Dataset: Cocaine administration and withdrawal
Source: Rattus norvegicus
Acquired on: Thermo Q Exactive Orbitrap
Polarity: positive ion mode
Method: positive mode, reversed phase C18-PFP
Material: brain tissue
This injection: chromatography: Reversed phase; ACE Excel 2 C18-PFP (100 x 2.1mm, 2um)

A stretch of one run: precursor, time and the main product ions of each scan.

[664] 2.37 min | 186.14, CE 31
110.07/69 | 111.18/10 | 123.19/22 | 126.15/9 | 139.13/16 | 140.08/13 | 143.10/10 | 149.09/10 | 151.20/10 | 157.07/20 | 167.09/98 | 168.18/47 | 169.06/100 | 170.09/33

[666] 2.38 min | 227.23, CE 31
100.14/5 | 209.20/100

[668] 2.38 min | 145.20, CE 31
85.12/100 | 86.12/7 | 88.15/6 | 99.13/10 | 103.16/5 | 127.08/74

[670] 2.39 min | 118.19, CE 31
72.11/100

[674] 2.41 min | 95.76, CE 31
63.15/18 | 67.09/100 | 68.15/74 | 75.50/20 | 79.07/7 | 86.61/57

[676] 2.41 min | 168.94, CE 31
107.10/10 | 109.20/6 | 123.14/19 | 137.05/34 | 140.13/5 | 141.12/40 | 150.24/12 | 151.08/100 | 152.07/5

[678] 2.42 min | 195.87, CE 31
163.92/100 | 177.07/5 | 178.07/4

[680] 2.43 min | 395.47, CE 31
156.12/11 | 195.17/7 | 225.25/78 | 275.02/17 | 310.26/5 | 315.30/13 | 332.13/13 | 350.11/100 | 351.19/18 | 357.79/6 | 362.09/14 | 376.24/9 | 377.36/7 | 386.37/26

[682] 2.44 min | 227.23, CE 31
100.12/6 | 209.15/100 | 210.25/5

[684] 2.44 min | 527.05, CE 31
423.50/5 | 475.27/12 | 483.83/5 | 490.20/6 | 508.40/5 | 514.93/100

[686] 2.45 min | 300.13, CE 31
283.15/100

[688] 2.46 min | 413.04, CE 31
281.13/100

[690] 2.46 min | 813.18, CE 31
754.43/12 | 758.73/76 | 771.66/12 | 776.24/53 | 777.53/19 | 778.66/19 | 783.25/100 | 784.29/14 | 785.42/21 | 797.46/43 | 798.49/29 | 801.55/29 | 802.26/17 | 804.07/16

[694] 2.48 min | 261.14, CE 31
86.13/28 | 132.10/100 | 198.08/5 | 243.19/8 | 244.12/25

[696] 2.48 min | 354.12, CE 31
178.10/11 | 278.92/5 | 291.12/4 | 297.14/7 | 308.09/100 | 309.10/10 | 318.15/5 | 319.12/4 | 336.07/8 | 337.04/46 | 338.15/5

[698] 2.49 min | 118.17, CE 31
72.11/100

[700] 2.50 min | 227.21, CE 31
100.12/6 | 209.17/100

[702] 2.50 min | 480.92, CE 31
248.17/12 | 266.11/17 | 351.24/7 | 379.19/23 | 380.18/6 | 389.33/6 | 418.96/17 | 422.84/14 | 432.20/76 | 438.20/100 | 440.28/10 | 451.45/12 | 455.86/66 | 469.23/56

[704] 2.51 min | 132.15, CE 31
86.14/100

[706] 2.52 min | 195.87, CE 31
163.94/100 | 177.10/5 | 178.07/6

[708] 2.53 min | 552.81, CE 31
165.17/9 | 242.13/15 | 259.13/31 | 260.16/4 | 276.11/100 | 277.20/16 | 483.88/44 | 511.65/8 | 543.65/41 | 544.31/29

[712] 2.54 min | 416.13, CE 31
343.13/4 | 399.01/100

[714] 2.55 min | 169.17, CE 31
151.08/100

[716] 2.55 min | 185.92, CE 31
109.37/8 | 110.09/68 | 111.10/8 | 112.20/8 | 126.14/21 | 139.13/27 | 140.13/10 | 143.03/8 | 151.12/7 | 157.11/23 | 167.05/100 | 168.08/41 | 169.04/65 | 170.10/35

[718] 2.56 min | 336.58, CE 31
278.19/17 | 290.14/11 | 291.07/6 | 292.17/12 | 293.07/8 | 294.26/13 | 295.15/100 | 304.17/10 | 308.30/12 | 309.14/14 | 310.13/8 | 318.13/15 | 319.12/27 | 320.22/5

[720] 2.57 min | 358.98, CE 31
190.07/61 | 191.09/100 | 329.15/13 | 330.16/11 | 341.21/27 | 342.21/20

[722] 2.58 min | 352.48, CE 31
162.14/16 | 201.91/12 | 212.10/19 | 213.15/26 | 214.03/100 | 215.14/59 | 216.16/44 | 231.99/28 | 294.19/41 | 311.09/71 | 324.19/11 | 333.11/16 | 334.20/22 | 335.12/21

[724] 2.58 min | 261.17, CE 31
86.12/23 | 132.12/100 | 198.19/4 | 243.21/7 | 244.15/28

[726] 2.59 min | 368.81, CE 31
110.24/6 | 184.32/18 | 185.08/100 | 281.01/13 | 294.73/8 | 298.18/7 | 324.24/15 | 326.28/5 | 338.28/7 | 341.10/23 | 350.24/9 | 351.34/5 | 355.16/6

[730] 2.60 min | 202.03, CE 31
102.16/5 | 111.14/6 | 129.03/12 | 142.24/11 | 143.10/14 | 155.05/9 | 156.07/17 | 157.05/9 | 159.08/100 | 160.16/27 | 173.03/7 | 183.09/21 | 184.12/33 | 185.13/23

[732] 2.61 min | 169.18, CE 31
150.19/15 | 151.12/100

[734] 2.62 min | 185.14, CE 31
109.17/10 | 110.13/100 | 166.32/4 | 167.09/31

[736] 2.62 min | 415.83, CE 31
250.23/10 | 327.05/10 | 340.26/14 | 343.11/10 | 356.35/14 | 357.15/48 | 370.32/15 | 371.24/12 | 372.15/12 | 387.21/13 | 397.40/47 | 398.34/100 | 399.11/74 | 406.34/11

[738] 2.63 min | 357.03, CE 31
340.12/100

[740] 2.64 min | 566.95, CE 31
177.15/5 | 205.02/6 | 333.15/6 | 511.55/100 | 515.88/17 | 558.10/6

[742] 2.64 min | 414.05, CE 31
328.26/8 | 337.19/7 | 354.99/100 | 367.38/6 | 369.35/5 | 395.48/12 | 396.16/24 | 397.14/25

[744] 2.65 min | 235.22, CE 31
86.13/100

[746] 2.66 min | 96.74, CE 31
55.25/26 | 67.17/8 | 69.18/78 | 79.19/100 | 97.06/20

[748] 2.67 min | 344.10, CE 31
327.14/100

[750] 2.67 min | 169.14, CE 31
150.19/19 | 151.13/100

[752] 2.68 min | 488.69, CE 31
156.20/4 | 165.13/17 | 242.10/7 | 259.10/41 | 260.23/5 | 276.09/100 | 277.18/18 | 440.87/6 | 449.29/6 | 470.11/4 | 475.33/7 | 479.84/39

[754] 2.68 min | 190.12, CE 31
144.06/7 | 172.01/100 | 173.11/9 | 190.05/23

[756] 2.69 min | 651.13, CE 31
259.10/9 | 276.13/25 | 553.18/9 | 559.36/100 | 605.29/6 | 639.41/17

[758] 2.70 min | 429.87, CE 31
228.25/7 | 237.22/7 | 286.91/28 | 343.69/12 | 344.40/8 | 345.27/67 | 346.27/9 | 349.54/10 | 358.28/23 | 393.88/24 | 399.10/35 | 399.89/8 | 407.85/100 | 418.33/15

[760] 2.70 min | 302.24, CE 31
99.06/70 | 140.92/53 | 144.17/5 | 145.18/13 | 159.03/25 | 243.05/100 | 244.16/9 | 270.19/6 | 284.13/5

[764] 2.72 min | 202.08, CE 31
155.11/26 | 156.04/100 | 157.10/5 | 184.97/10

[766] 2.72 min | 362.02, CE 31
344.08/100

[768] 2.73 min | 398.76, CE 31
180.07/22 | 200.19/27 | 244.04/41 | 246.08/26 | 251.23/39 | 263.45/47 | 307.14/25 | 319.96/22 | 336.13/34 | 352.27/100 | 353.53/40 | 354.17/27 | 379.65/50 | 381.50/21

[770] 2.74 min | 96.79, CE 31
69.31/100 | 97.12/66

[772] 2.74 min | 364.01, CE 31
345.13/50 | 346.12/100

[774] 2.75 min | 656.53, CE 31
563.18/6 | 591.05/5 | 595.47/26 | 623.17/6 | 630.28/4 | 636.80/5 | 643.21/10 | 644.79/100 | 647.64/7

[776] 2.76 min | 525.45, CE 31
181.11/5 | 217.09/13 | 245.00/27 | 319.26/5 | 416.19/7 | 427.32/8 | 476.60/13 | 483.88/100 | 499.13/6 | 511.55/79 | 514.84/27 | 515.69/17

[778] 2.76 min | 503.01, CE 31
177.15/23 | 205.04/26 | 333.23/11 | 447.43/100 | 449.32/5 | 451.64/64 | 452.33/12 | 483.93/5 | 494.04/8

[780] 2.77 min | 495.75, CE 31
156.17/4 | 165.18/13 | 242.04/11 | 259.06/46 | 276.12/100 | 277.17/17 | 350.35/5 | 449.28/7 | 461.26/4 | 477.85/5 | 486.90/54

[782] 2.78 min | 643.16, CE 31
379.27/11 | 450.30/15 | 451.35/5 | 551.27/5 | 580.74/5 | 581.41/4 | 586.97/100 | 587.78/7 | 598.77/9 | 610.55/4 | 615.52/5 | 619.08/34 | 619.68/59 | 624.10/6

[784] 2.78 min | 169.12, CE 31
150.16/35 | 151.13/100

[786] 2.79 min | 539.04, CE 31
377.18/100

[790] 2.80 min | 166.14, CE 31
120.13/50 | 123.13/9 | 133.00/10 | 134.00/6 | 134.95/4 | 137.23/5 | 138.11/32 | 148.97/100

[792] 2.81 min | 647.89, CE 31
242.06/4 | 259.15/13 | 276.12/32 | 531.26/6 | 550.40/5 | 556.34/100 | 588.10/4 | 593.15/7 | 599.20/8 | 622.90/12 | 636.34/24

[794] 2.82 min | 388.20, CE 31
371.18/100
